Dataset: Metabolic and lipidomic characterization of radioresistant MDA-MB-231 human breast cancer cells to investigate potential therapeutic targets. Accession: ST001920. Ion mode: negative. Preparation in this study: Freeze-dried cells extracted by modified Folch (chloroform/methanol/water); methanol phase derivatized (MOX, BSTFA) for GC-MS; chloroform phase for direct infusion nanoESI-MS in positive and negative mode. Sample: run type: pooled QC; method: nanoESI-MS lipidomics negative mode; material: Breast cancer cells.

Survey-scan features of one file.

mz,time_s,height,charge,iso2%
774.3,9,2.8e3,-,-
507.0,9,2.5e3,-,-
590.6,9,2.5e3,-,-
694.5,9,2.2e3,-,-
693.5,9,2.2e3,-,-
732.2,9,2.1e3,-,-
1046.2,9,1.9e3,-,-
720.5,9,1.8e3,-,-
745.5,9,2.3e3,-,-
623.2,9,2.2e3,-,-
838.4,9,2.1e3,-,-
1036.5,9,2.1e3,-,-
570.5,9,1.9e3,-,-
644.0,9,1.8e3,-,-
860.5,9,1.7e3,-,-
554.3,9,1.6e3,-,-
790.4,9,4.4e3,-,-
759.1,9,4.2e3,-,-
599.7,9,3.0e3,-,-
832.4,9,2.7e3,-,-
553.1,9,2.5e3,-,-
764.4,9,2.5e3,-,-
635.4,9,2.1e3,-,-
523.1,9,2.1e3,-,-
842.4,9,2.0e3,-,-
1033.3,9,1.8e3,-,-
621.1,9,1.8e3,-,-
1114.4,9,1.6e3,-,-
576.1,9,3.7e3,-,-
805.5,9,3.3e3,-,-
523.2,9,1.8e3,-,-
762.6,9,1.8e3,-,-
538.7,10,3.8e3,-,-
719.6,10,3.4e3,-,-
1064.8,10,3.1e3,-,-
626.3,10,2.8e3,-,-
883.7,10,2.7e3,-,-
812.4,10,2.6e3,1,-
1037.9,10,2.4e3,-,-
1015.6,10,2.2e3,-,-
1061.4,10,2.1e3,-,-
783.2,10,2.0e3,-,-
986.4,10,1.9e3,-,-
1013.8,10,1.7e3,-,-
1046.9,10,1.7e3,-,-
605.4,10,1.6e3,-,-
835.6,10,4.5e3,-,-
577.7,10,3.4e3,-,-
888.6,10,3.3e3,-,-
569.0,10,3.1e3,-,-
716.6,10,2.2e3,-,-
776.8,10,2.2e3,-,-
666.2,10,2.0e3,-,-
1084.7,10,2.0e3,1,-
871.7,10,1.9e3,-,-
1096.7,10,1.7e3,-,-
1044.5,10,1.6e3,-,-
580.3,10,4.2e3,-,-
861.6,10,3.5e3,1,-
720.6,10,3.0e3,-,-
1062.6,10,2.7e3,-,-
816.5,10,2.5e3,-,-
865.5,10,2.5e3,-,-
1057.9,10,2.2e3,-,-
637.1,10,1.8e3,-,-
555.2,10,1.7e3,-,-
840.5,10,1.7e3,-,-
763.6,10,1.7e3,-,-
1083.2,10,1.7e3,1,-
834.9,10,2.7e3,-,-
512.1,10,2.5e3,-,-
548.1,10,2.3e3,-,-
1037.6,10,2.3e3,-,-
1057.5,10,1.6e3,-,-
706.4,10,1.6e3,-,-
836.5,10,3.8e3,-,-
1012.5,10,2.5e3,-,-
605.0,10,2.2e3,-,-
830.8,10,2.1e3,-,-
777.5,10,2.0e3,-,-
638.2,10,2.0e3,-,-
819.4,10,3.9e3,1,-
864.5,10,3.1e3,-,-
804.6,10,2.6e3,-,-
632.4,10,2.4e3,-,-
639.7,10,2.1e3,-,-
846.4,10,1.8e3,-,-
625.0,10,1.8e3,-,-
659.3,10,1.7e3,-,-
708.4,10,1.7e3,-,-
805.3,10,4.2e3,-,-
612.9,10,4.0e3,-,-
593.4,10,3.7e3,-,-
1041.0,10,3.3e3,-,-
509.8,10,2.7e3,-,-
889.6,10,2.5e3,-,-
635.1,10,2.3e3,-,-
721.6,10,2.3e3,-,-
617.6,10,2.3e3,-,-
749.3,10,1.8e3,-,-
1010.6,10,1.6e3,-,-
522.3,10,1.6e3,-,-
587.6,10,4.4e3,-,-
551.6,10,2.6e3,-,-
1065.3,10,2.6e3,-,-
773.8,10,2.3e3,-,-
548.7,10,2.2e3,-,-
598.5,10,2.1e3,-,-
643.0,10,1.8e3,-,-
887.1,10,1.8e3,-,-
802.4,10,1.6e3,-,-
612.3,11,4.0e3,-,-
640.1,11,3.3e3,-,-
722.5,11,2.6e3,-,-
570.4,11,2.3e3,-,-
620.0,11,2.2e3,-,-
793.4,11,1.9e3,-,-
1090.1,11,1.8e3,-,-
508.5,11,3.3e3,-,-
551.2,11,3.2e3,-,-
549.6,11,2.9e3,-,-
628.2,11,2.1e3,-,-
859.5,11,1.9e3,-,-
1110.5,11,1.8e3,-,-
624.8,11,1.8e3,-,-
1034.1,11,1.8e3,-,-
597.3,11,2.9e3,-,-
631.6,11,2.6e3,-,-
598.3,11,2.3e3,-,-
622.3,11,2.0e3,-,-
1045.6,11,1.7e3,-,-
748.6,11,4.2e3,1,-
511.4,11,2.9e3,-,-
819.6,11,2.8e3,-,-
549.1,11,2.8e3,-,-
549.2,11,2.6e3,-,-
636.3,11,2.3e3,-,-
773.6,11,2.3e3,-,-
620.3,11,2.0e3,-,-
1037.2,11,1.8e3,-,-
1060.5,11,1.7e3,-,-
834.5,11,4.0e3,-,-
589.2,11,3.9e3,-,-
581.2,11,3.1e3,-,-
579.1,11,3.1e3,-,-
816.2,11,2.7e3,-,-
766.5,11,2.5e3,-,-
1029.9,11,2.3e3,-,-
821.4,11,1.8e3,-,-
782.9,11,1.7e3,-,-
627.5,11,1.6e3,-,-
551.0,11,3.2e3,-,-
540.3,11,3.0e3,-,-
883.6,11,2.2e3,-,-
404.2,11,1.7e3,-,-
1031.2,11,1.7e3,-,-
746.5,11,2.7e3,-,-
745.5,11,2.5e3,-,-
623.5,11,2.0e3,-,-
841.2,11,1.7e3,-,-
776.5,11,3.0e3,-,-
846.4,11,2.6e3,-,-
636.0,11,2.5e3,-,-
1086.5,11,2.4e3,-,-
599.2,11,2.4e3,-,-
631.6,11,2.2e3,-,-
1086.8,11,2.0e3,-,-
658.0,11,1.8e3,-,-
628.4,11,1.6e3,-,-
590.3,12,4.7e3,-,-
836.5,12,3.8e3,-,-
576.4,12,2.8e3,-,-
773.6,12,2.2e3,-,-
523.2,12,1.6e3,-,-
580.3,12,4.1e3,-,-
1065.4,12,2.9e3,-,-
1031.7,12,1.7e3,1,-
767.6,12,1.7e3,-,-
734.1,12,1.7e3,-,-
1095.2,12,1.6e3,-,-
540.2,12,3.4e3,-,-
1040.3,12,3.1e3,-,-
746.8,12,2.5e3,-,-
1058.1,12,2.2e3,-,-
1089.2,12,2.2e3,-,-
624.2,12,2.2e3,-,-
649.0,12,2.2e3,-,-
758.5,12,3.9e3,-,-
865.5,12,3.1e3,-,-
631.3,12,2.8e3,-,-
556.3,12,2.8e3,-,-
859.6,12,2.1e3,-,-
603.0,12,1.9e3,-,-
657.0,12,1.8e3,-,-
554.9,12,1.7e3,-,-
627.2,12,1.7e3,-,-
861.5,12,3.9e3,-,-
630.8,12,3.6e3,-,-
1067.3,12,3.6e3,-,-
632.1,12,3.5e3,-,-
